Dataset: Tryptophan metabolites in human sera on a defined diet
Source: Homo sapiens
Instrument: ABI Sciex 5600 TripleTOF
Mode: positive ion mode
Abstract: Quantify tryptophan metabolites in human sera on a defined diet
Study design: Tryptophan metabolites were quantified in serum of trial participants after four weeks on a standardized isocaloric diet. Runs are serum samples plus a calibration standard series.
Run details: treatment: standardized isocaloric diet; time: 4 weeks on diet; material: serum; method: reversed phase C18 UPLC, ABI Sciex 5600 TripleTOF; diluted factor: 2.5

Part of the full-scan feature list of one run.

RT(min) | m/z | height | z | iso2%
4.41 | 139.019 | 4.7e2 | - | -
4.41 | 335.162 | 4.5e2 | - | -
4.41 | 97.974 | 4.1e2 | - | -
4.41 | 129.080 | 4.1e2 | - | -
4.41 | 313.176 | 3.6e2 | - | -
4.41 | 94.972 | 3.5e2 | - | -
4.41 | 123.065 | 3.5e2 | - | -
4.41 | 371.143 | 3.5e2 | - | -
4.41 | 126.066 | 3.4e2 | - | -
4.41 | 80.055 | 3.3e2 | - | -
4.41 | 110.968 | 3.3e2 | - | -
4.41 | 234.115 | 3.3e2 | - | -
4.41 | 271.292 | 3.0e2 | - | -
4.41 | 128.962 | 2.9e2 | - | -
4.41 | 220.203 | 2.8e2 | - | -
4.41 | 143.045 | 2.8e2 | - | -
4.41 | 327.115 | 2.7e2 | - | -
4.41 | 279.124 | 2.6e2 | - | -
4.41 | 369.392 | 2.6e2 | - | -
4.41 | 200.148 | 2.4e2 | - | -
4.41 | 111.090 | 2.4e2 | - | -
4.41 | 107.057 | 2.3e2 | - | -
4.41 | 194.137 | 2.2e2 | - | -
4.41 | 253.205 | 2.2e2 | - | -
4.41 | 156.980 | 2.1e2 | - | -
4.41 | 108.089 | 2.0e2 | - | -
4.41 | 118.133 | 2.0e2 | - | -
4.41 | 163.088 | 1.9e2 | - | -
4.41 | 90.954 | 1.8e2 | - | -
4.41 | 132.076 | 1.8e2 | - | -
4.41 | 219.086 | 1.7e2 | - | -
4.41 | 104.079 | 1.6e2 | - | -
4.41 | 104.017 | 1.6e2 | - | -
4.41 | 116.985 | 1.6e2 | - | -
4.41 | 133.941 | 1.6e2 | - | -
4.41 | 125.976 | 1.5e2 | - | -
4.41 | 211.120 | 1.5e2 | - | -
4.41 | 154.981 | 1.4e2 | - | -
4.41 | 184.152 | 1.4e2 | - | -
4.41 | 179.125 | 1.2e2 | - | -
4.41 | 108.053 | 1.2e2 | - | -
4.41 | 167.125 | 1.2e2 | - | -
4.41 | 91.512 | 1.1e2 | - | -
4.41 | 141.083 | 1.1e2 | - | -
4.41 | 140.002 | 1.1e2 | - | -
4.41 | 127.088 | 1.0e2 | - | -
4.41 | 195.137 | 9.5e1 | - | -
4.41 | 193.106 | 9.4e1 | - | -
4.41 | 99.956 | 9.0e1 | - | -
4.41 | 98.067 | 8.9e1 | - | -
4.41 | 150.040 | 8.3e1 | - | -
4.41 | 143.094 | 8.1e1 | - | -
4.41 | 270.916 | 7.4e1 | - | -
4.41 | 104.962 | 6.9e1 | - | -
4.41 | 201.030 | 6.4e1 | - | -
4.45 | 161.031 | 1.4e2 | - | -
4.45 | 68.998 | 7.0e1 | - | -
4.45 | 131.941 | 5.1e1 | - | -
4.45 | 132.014 | 4.9e1 | - | -
4.49 | 139.050 | 8.0e1 | - | -
4.53 | 125.106 | 2.8e2 | - | -
4.53 | 155.015 | 5.6e1 | - | -
4.53 | 146.073 | 5.2e1 | - | -
4.53 | 85.001 | 4.7e1 | - | -
4.56 | 236.964 | 2.8e2 | - | -
4.56 | 126.973 | 1.6e2 | - | -
4.56 | 140.999 | 1.3e2 | - | -
4.56 | 115.950 | 1.1e2 | - | -
4.56 | 258.913 | 9.6e1 | - | -
4.56 | 170.098 | 6.4e1 | - | -
4.56 | 158.169 | 5.0e1 | - | -
4.60 | 95.093 | 4.5e2 | - | -
4.60 | 288.248 | 4.4e2 | - | -
4.60 | 137.108 | 3.5e2 | - | -
4.60 | 158.133 | 3.5e2 | - | -
4.60 | 141.104 | 3.4e2 | - | -
4.60 | 155.121 | 3.3e2 | - | -
4.60 | 157.981 | 2.0e2 | - | -
4.60 | 119.096 | 1.7e2 | - | -
4.60 | 109.110 | 1.5e2 | - | -
4.60 | 200.094 | 6.6e1 | - | -
4.60 | 225.982 | 6.3e1 | - | -
4.64 | 188.088 | 1.6e2 | - | -
4.64 | 102.021 | 1.1e2 | - | -
4.64 | 97.960 | 6.2e1 | - | -
4.64 | 132.974 | 6.0e1 | - | -
4.68 | 175.135 | 4.4e2 | - | -
4.68 | 107.094 | 2.1e2 | - | -
4.68 | 97.072 | 1.1e2 | - | -
4.68 | 178.110 | 9.6e1 | - | -
4.72 | 144.115 | 1.8e2 | - | -
4.72 | 234.107 | 1.8e2 | - | -
4.72 | 172.993 | 1.6e2 | - | -
4.72 | 155.098 | 1.4e2 | - | -
4.72 | 224.148 | 1.4e2 | - | -
4.72 | 191.125 | 9.9e1 | - | -
4.72 | 116.081 | 8.8e1 | - | -
4.72 | 256.291 | 6.6e1 | - | -
4.72 | 223.929 | 6.2e1 | - | -
4.72 | 148.948 | 3.8e1 | - | -
4.72 | 184.902 | 3.6e1 | - | -
4.76 | 227.153 | 2.1e2 | - | -
4.76 | 120.055 | 1.9e2 | - | -
4.76 | 384.345 | 1.5e2 | - | -
4.76 | 367.341 | 8.4e1 | - | -
4.76 | 185.134 | 7.1e1 | - | -
4.76 | 223.085 | 6.2e1 | - | -
4.76 | 115.060 | 4.4e1 | - | -
4.79 | 349.222 | 4.4e2 | - | -
4.79 | 77.044 | 1.7e2 | - | -
4.79 | 85.034 | 1.2e2 | - | -
4.79 | 152.084 | 7.6e1 | - | -
4.83 | 245.162 | 5.2e2 | - | -
4.83 | 167.085 | 1.3e2 | - | -
4.87 | 282.308 | 1.3e2 | - | -
4.87 | 225.133 | 9.2e1 | - | -
4.87 | 215.993 | 6.4e1 | - | -
4.87 | 149.073 | 6.4e1 | - | -
4.87 | 182.980 | 5.9e1 | - | -
4.91 | 91.061 | 2.5e2 | - | -
4.91 | 132.113 | 4.3e1 | - | -
4.91 | 113.070 | 3.9e1 | - | -
4.95 | 160.111 | 8.9e1 | - | -
4.99 | 95.092 | 2.8e2 | - | -
4.99 | 172.150 | 1.3e2 | - | -
4.99 | 142.099 | 5.2e1 | - | -
4.99 | 82.019 | 4.7e1 | - | -
5.02 | 100.964 | 2.3e2 | - | -
5.02 | 203.074 | 2.1e2 | - | -
5.02 | 259.142 | 2.1e2 | - | -
5.02 | 158.132 | 2.0e2 | - | -
5.02 | 167.933 | 1.7e2 | - | -
5.02 | 104.017 | 1.6e2 | - | -
5.02 | 153.142 | 1.6e2 | - | -
5.02 | 128.081 | 1.6e2 | - | -
5.02 | 191.952 | 1.3e2 | - | -
5.02 | 116.985 | 1.2e2 | - | -
5.02 | 100.120 | 1.1e2 | - | -
5.02 | 207.120 | 1.0e2 | - | -
5.02 | 125.996 | 8.4e1 | - | -
5.02 | 167.120 | 7.8e1 | - | -
5.02 | 111.972 | 7.4e1 | - | -
5.02 | 133.111 | 6.9e1 | - | -
5.02 | 132.015 | 6.9e1 | - | -
5.02 | 84.952 | 6.9e1 | - | -
5.02 | 150.140 | 6.1e1 | - | -
5.06 | 55.011 | 2.5e2 | - | -
5.06 | 143.972 | 2.5e2 | - | -
5.06 | 114.981 | 2.4e2 | - | -
5.06 | 139.087 | 1.3e2 | - | -
5.06 | 211.154 | 1.2e2 | - | -
5.06 | 225.983 | 7.7e1 | - | -
5.06 | 108.053 | 5.8e1 | - | -
5.06 | 75.049 | 4.5e1 | - | -
5.10 | 129.065 | 5.3e2 | - | -
5.10 | 111.053 | 5.3e2 | - | -
5.10 | 101.068 | 4.0e2 | - | -
5.10 | 219.196 | 3.3e2 | - | -
5.10 | 351.345 | 2.9e2 | - | -
5.10 | 279.187 | 2.6e2 | - | -
5.10 | 225.282 | 2.6e2 | - | -
5.10 | 383.335 | 2.5e2 | - | -
5.10 | 211.117 | 2.4e2 | - | -
5.10 | 341.131 | 2.2e2 | - | -
5.10 | 156.980 | 2.2e2 | - | -
5.10 | 90.953 | 2.1e2 | - | -
5.10 | 125.112 | 1.7e2 | - | -
5.10 | 148.053 | 1.7e2 | - | -
5.10 | 94.072 | 1.7e2 | - | -
5.10 | 178.139 | 1.6e2 | - | -
5.10 | 144.077 | 1.2e2 | - | -
5.10 | 229.167 | 1.2e2 | - | -
5.10 | 243.912 | 1.1e2 | - | -
5.10 | 239.264 | 1.1e2 | - | -
5.10 | 371.361 | 1.0e2 | - | -
5.10 | 257.201 | 8.3e1 | - | -
5.14 | 53.847 | 8.6e1 | - | -
5.14 | 56.015 | 4.4e1 | - | -
5.18 | 113.972 | 4.3e2 | - | -
5.18 | 149.090 | 4.3e2 | - | -
5.18 | 187.079 | 3.3e2 | - | -
5.18 | 123.066 | 2.2e2 | - | -
5.18 | 465.503 | 2.0e2 | - | -
5.18 | 135.130 | 1.5e2 | - | -
5.18 | 141.082 | 1.2e2 | - | -
5.18 | 139.123 | 1.1e2 | - | -
5.18 | 143.947 | 9.3e1 | - | -
5.18 | 121.074 | 9.1e1 | - | -
5.18 | 305.193 | 9.0e1 | - | -
5.18 | 154.981 | 9.0e1 | - | -
5.18 | 179.086 | 8.3e1 | - | -
5.18 | 139.051 | 7.9e1 | - | -
5.18 | 161.112 | 7.8e1 | - | -
5.18 | 135.056 | 7.2e1 | - | -
5.18 | 188.075 | 7.1e1 | - | -
5.18 | 262.884 | 6.7e1 | - | -
5.18 | 91.512 | 4.9e1 | - | -
5.18 | 139.977 | 4.9e1 | - | -
5.18 | 108.970 | 4.3e1 | - | -
5.22 | 215.147 | 6.3e2 | - | -
5.22 | 223.088 | 7.5e1 | - | -
5.22 | 136.124 | 4.5e1 | - | -
5.25 | 131.979 | 2.1e2 | - | -
5.25 | 129.065 | 2.1e2 | - | -
5.25 | 236.195 | 1.8e2 | - | -
5.25 | 179.124 | 1.4e2 | - | -
5.25 | 83.055 | 1.4e2 | - | -
5.25 | 170.109 | 1.3e2 | - | -
5.25 | 113.116 | 1.2e2 | - | -
5.25 | 413.315 | 1.1e2 | - | -
5.25 | 200.095 | 1.0e2 | - | -
5.25 | 271.293 | 7.8e1 | - | -
5.25 | 171.014 | 7.6e1 | - | -
5.25 | 146.947 | 5.7e1 | - | -
5.25 | 143.095 | 5.7e1 | - | -
5.25 | 258.916 | 5.3e1 | - | -
5.25 | 112.084 | 5.1e1 | - | -
5.25 | 256.290 | 4.9e1 | - | -
5.29 | 137.108 | 3.8e2 | - | -
5.29 | 225.134 | 2.5e2 | - | -
5.29 | 119.097 | 2.3e2 | - | -
5.29 | 165.106 | 2.0e2 | - | -
5.29 | 162.011 | 9.1e1 | - | -
5.29 | 265.133 | 9.1e1 | - | -
5.29 | 132.015 | 4.6e1 | - | -
5.33 | 217.128 | 2.5e2 | - | -
5.33 | 130.096 | 1.3e2 | - | -
5.33 | 157.098 | 9.7e1 | - | -
5.33 | 241.911 | 8.5e1 | - | -
5.33 | 109.038 | 7.8e1 | - | -
5.33 | 124.050 | 6.4e1 | - | -
5.33 | 118.948 | 6.0e1 | - | -
5.37 | 267.210 | 2.9e2 | - | -
5.37 | 55.937 | 2.3e2 | - | -
5.37 | 171.098 | 7.5e1 | - | -
5.37 | 191.956 | 6.1e1 | - | -
5.37 | 86.102 | 5.8e1 | - | -
5.37 | 133.040 | 4.7e1 | - | -
5.37 | 125.070 | 4.3e1 | - | -
5.37 | 166.065 | 3.2e1 | - | -
5.41 | 141.104 | 6.1e2 | - | -
5.41 | 95.092 | 5.6e2 | - | -
5.41 | 145.062 | 3.5e2 | - | -
5.41 | 243.147 | 3.3e2 | - | -
5.41 | 105.078 | 2.9e2 | - | -
5.41 | 170.105 | 2.3e2 | - | -
5.41 | 175.993 | 2.0e2 | - | -
5.41 | 220.204 | 1.9e2 | - | -
5.41 | 161.027 | 1.4e2 | - | -
5.41 | 81.076 | 1.3e2 | - | -
5.41 | 142.104 | 1.3e2 | - | -
5.41 | 113.043 | 1.1e2 | - | -
5.41 | 101.947 | 9.8e1 | - | -
5.41 | 103.964 | 7.9e1 | - | -
5.41 | 392.333 | 7.7e1 | - | -
5.41 | 167.124 | 7.5e1 | - | -
5.41 | 223.119 | 7.3e1 | - | -
5.41 | 270.309 | 6.4e1 | - | -
5.41 | 158.169 | 6.1e1 | - | -
5.45 | 175.090 | 4.4e2 | - | -
5.45 | 84.003 | 1.2e2 | - | -
5.45 | 93.076 | 6.8e1 | - | -
5.45 | 138.000 | 4.8e1 | - | -
5.48 | 56.968 | 1.7e2 | - | -
5.48 | 98.067 | 6.1e1 | - | -
5.52 | 303.171 | 9.7e1 | - | -
5.52 | 96.052 | 6.7e1 | - | -
5.52 | 130.019 | 4.0e1 | - | -
5.56 | 142.061 | 2.8e2 | - | -
5.56 | 371.357 | 1.6e2 | - | -
5.56 | 154.103 | 1.5e2 | - | -
5.56 | 166.102 | 1.3e2 | - | -
5.56 | 140.000 | 1.3e2 | - | -
5.56 | 179.087 | 9.1e1 | - | -
5.56 | 158.096 | 8.6e1 | - | -
5.56 | 138.068 | 8.0e1 | - | -
5.56 | 82.019 | 4.6e1 | - | -
5.56 | 150.142 | 4.3e1 | - | -
5.56 | 135.939 | 4.0e1 | - | -
5.60 | 271.144 | 6.3e2 | - | -
5.60 | 135.092 | 5.1e2 | - | -
5.60 | 125.107 | 4.4e2 | - | -
5.60 | 107.094 | 2.5e2 | - | -
5.60 | 152.086 | 6.0e1 | - | -
5.60 | 326.251 | 5.3e1 | - | -
5.60 | 163.091 | 4.8e1 | - | -
5.60 | 79.005 | 4.7e1 | - | -
5.60 | 245.105 | 4.2e1 | - | -
5.60 | 100.119 | 4.2e1 | - | -
5.60 | 269.163 | 3.1e1 | - | -
5.64 | 129.981 | 1.6e2 | - | -
5.64 | 172.994 | 1.6e2 | - | -
5.64 | 185.134 | 1.4e2 | - | -
5.64 | 182.979 | 1.4e2 | - | -
5.64 | 172.114 | 1.4e2 | - | -
5.64 | 271.289 | 1.3e2 | - | -
5.64 | 108.089 | 1.3e2 | - | -
5.64 | 191.087 | 1.2e2 | - | -
5.64 | 185.005 | 8.3e1 | - | -
5.64 | 181.951 | 5.9e1 | - | -
5.64 | 147.057 | 5.3e1 | - | -
5.68 | 125.997 | 6.4e1 | - | -
5.71 | 267.150 | 2.7e2 | - | -
5.71 | 236.963 | 2.1e2 | - | -
5.71 | 195.121 | 1.6e2 | - | -
5.71 | 137.999 | 1.1e2 | - | -
5.71 | 215.995 | 9.5e1 | - | -
5.71 | 181.141 | 6.6e1 | - | -
5.71 | 136.124 | 5.7e1 | - | -
5.75 | 68.998 | 5.6e1 | - | -
5.75 | 74.943 | 4.3e1 | - | -
5.75 | 83.945 | 4.2e1 | - | -
5.79 | 300.175 | 1.0e2 | - | -
5.79 | 239.262 | 7.2e1 | - | -
5.79 | 305.187 | 6.1e1 | - | -
5.83 | 131.941 | 4.5e1 | - | -
5.83 | 97.072 | 4.4e1 | - | -
5.87 | 123.091 | 5.3e2 | - | -
5.87 | 145.943 | 5.0e2 | - | -
5.87 | 181.102 | 4.5e2 | - | -
5.87 | 141.971 | 3.8e2 | - | -
5.87 | 190.953 | 3.7e2 | - | -
5.87 | 205.106 | 3.6e2 | - | -
5.87 | 239.114 | 3.5e2 | - | -
5.87 | 128.962 | 3.0e2 | - | -
5.87 | 216.147 | 2.8e2 | - | -
5.87 | 124.096 | 2.7e2 | - | -
5.87 | 122.974 | 2.1e2 | - | -
5.87 | 279.190 | 2.0e2 | - | -
5.87 | 155.097 | 1.9e2 | - | -
5.87 | 144.079 | 1.9e2 | - | -
5.87 | 262.884 | 1.8e2 | - | -
5.87 | 161.027 | 1.6e2 | - | -
5.87 | 90.514 | 1.5e2 | - | -
5.87 | 313.177 | 1.5e2 | - | -
5.87 | 358.240 | 1.5e2 | - | -
5.87 | 128.980 | 1.5e2 | - | -
5.87 | 158.018 | 1.4e2 | - | -
5.87 | 355.111 | 1.4e2 | - | -
5.87 | 177.107 | 1.3e2 | - | -
5.87 | 193.103 | 1.3e2 | - | -
5.87 | 99.957 | 1.2e2 | - | -
5.87 | 221.138 | 1.2e2 | - | -
5.87 | 107.958 | 1.2e2 | - | -
5.87 | 138.991 | 1.2e2 | - | -
5.87 | 349.225 | 1.2e2 | - | -
5.87 | 191.952 | 1.2e2 | - | -
5.87 | 116.079 | 1.1e2 | - | -
5.87 | 133.941 | 1.1e2 | - | -
5.87 | 107.094 | 1.0e2 | - | -
5.87 | 305.191 | 1.0e2 | - | -
5.87 | 99.052 | 9.3e1 | - | -
5.87 | 85.947 | 8.7e1 | - | -
5.87 | 155.016 | 8.4e1 | - | -
5.87 | 219.125 | 7.7e1 | - | -
5.87 | 121.038 | 7.4e1 | - | -
5.87 | 100.939 | 7.3e1 | - | -
5.87 | 363.118 | 6.0e1 | - | -
5.87 | 121.111 | 5.8e1 | - | -
5.87 | 119.966 | 5.1e1 | - | -
5.87 | 168.120 | 4.4e1 | - | -
5.87 | 299.180 | 3.7e1 | - | -
5.91 | 149.037 | 4.7e2 | - | -
5.91 | 356.303 | 1.9e2 | - | -
5.91 | 132.015 | 6.2e1 | - | -
5.91 | 135.056 | 5.5e1 | - | -
5.91 | 172.112 | 4.4e1 | - | -
5.94 | 98.969 | 5.7e2 | - | -
5.94 | 391.331 | 4.1e2 | - | -
5.94 | 283.147 | 3.7e2 | - | -
5.94 | 213.133 | 2.7e2 | - | -
5.94 | 225.983 | 1.9e2 | - | -
5.94 | 297.291 | 1.6e2 | - | -
5.94 | 87.950 | 1.1e2 | - | -
5.94 | 107.058 | 1.1e2 | - | -
5.94 | 102.962 | 9.5e1 | - | -
5.94 | 182.100 | 9.4e1 | - | -
5.98 | 111.089 | 2.8e2 | - | -
5.98 | 279.153 | 1.6e2 | - | -
5.98 | 139.088 | 1.4e2 | - | -
5.98 | 85.001 | 5.5e1 | - | -
5.98 | 172.010 | 5.4e1 | - | -
6.02 | 212.147 | 6.4e2 | - | -
6.02 | 157.099 | 5.5e2 | - | -
6.02 | 347.206 | 3.0e2 | - | -
6.02 | 117.969 | 2.0e2 | - | -
6.02 | 74.065 | 1.0e2 | - | -
6.06 | 166.101 | 2.5e2 | - | -
6.06 | 137.108 | 1.6e2 | - | -
6.06 | 285.159 | 5.9e1 | - | -
6.10 | 197.138 | 4.1e2 | - | -
6.10 | 179.124 | 2.6e2 | - | -
6.10 | 255.147 | 2.5e2 | - | -
6.14 | 169.102 | 4.8e2 | - | -
6.14 | 273.160 | 1.3e2 | - | -
6.14 | 258.915 | 6.5e1 | - | -
6.17 | 218.045 | 2.7e2 | - | -
6.17 | 234.007 | 1.9e2 | - | -
6.17 | 199.118 | 1.6e2 | - | -
6.17 | 351.342 | 1.5e2 | - | -
